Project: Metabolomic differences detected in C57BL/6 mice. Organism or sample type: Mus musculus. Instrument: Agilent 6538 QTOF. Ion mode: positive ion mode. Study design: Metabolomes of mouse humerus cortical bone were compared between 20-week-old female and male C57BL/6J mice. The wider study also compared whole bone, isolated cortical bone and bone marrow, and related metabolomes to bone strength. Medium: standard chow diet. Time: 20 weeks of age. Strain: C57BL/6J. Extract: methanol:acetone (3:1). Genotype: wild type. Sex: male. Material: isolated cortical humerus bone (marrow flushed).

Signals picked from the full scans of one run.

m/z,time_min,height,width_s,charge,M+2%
144.137,24.05,1.3e3,16,-,-
610.910,24.05,1.2e3,8,-,-
387.229,24.05,1.2e3,23,-,-
267.090,24.05,1.2e3,11,-,-
200.945,24.07,5.9e3,8,-,-
734.793,24.07,1.5e3,18,-,-
126.973,24.09,2.7e3,31,-,-
282.277,24.09,2.1e3,26,-,-
168.151,24.09,1.5e3,25,-,-
598.833,24.09,1.3e3,11,-,-
379.913,24.12,1.6e3,41,-,-
229.138,24.12,1.2e3,15,-,-
540.887,24.14,4.8e3,14,-,-
269.991,24.16,2.4e3,42,-,-
218.103,24.16,1.5e3,46,-,-
190.044,24.16,1.2e3,8,-,-
336.918,24.18,4.0e3,14,-,-
231.058,24.18,2.5e3,20,-,-
610.902,24.18,1.4e3,12,-,-
706.894,24.18,1.3e3,14,-,-
802.788,24.21,1.5e3,15,-,-
582.856,24.21,1.3e3,30,-,-
149.110,24.23,1.6e3,14,-,-
324.322,24.23,1.4e3,20,-,-
1006.752,24.23,1.3e3,44,-,-
188.141,24.23,1.2e3,44,-,-
126.969,24.25,2.7e3,7,-,-
228.949,24.25,1.9e3,19,-,-
126.124,24.25,1.4e3,20,-,-
650.852,24.25,1.2e3,11,-,-
814.864,24.25,1.1e3,20,-,-
786.826,24.28,1.6e3,46,-,-
379.907,24.28,1.2e3,12,-,-
530.847,24.30,1.3e3,27,-,-
366.956,24.30,1.2e3,42,-,-
664.874,24.32,1.5e3,40,-,-
189.134,24.32,1.3e3,37,-,-
830.796,24.32,1.2e3,11,-,-
144.137,24.34,1.6e3,16,-,-
582.865,24.34,1.4e3,11,-,-
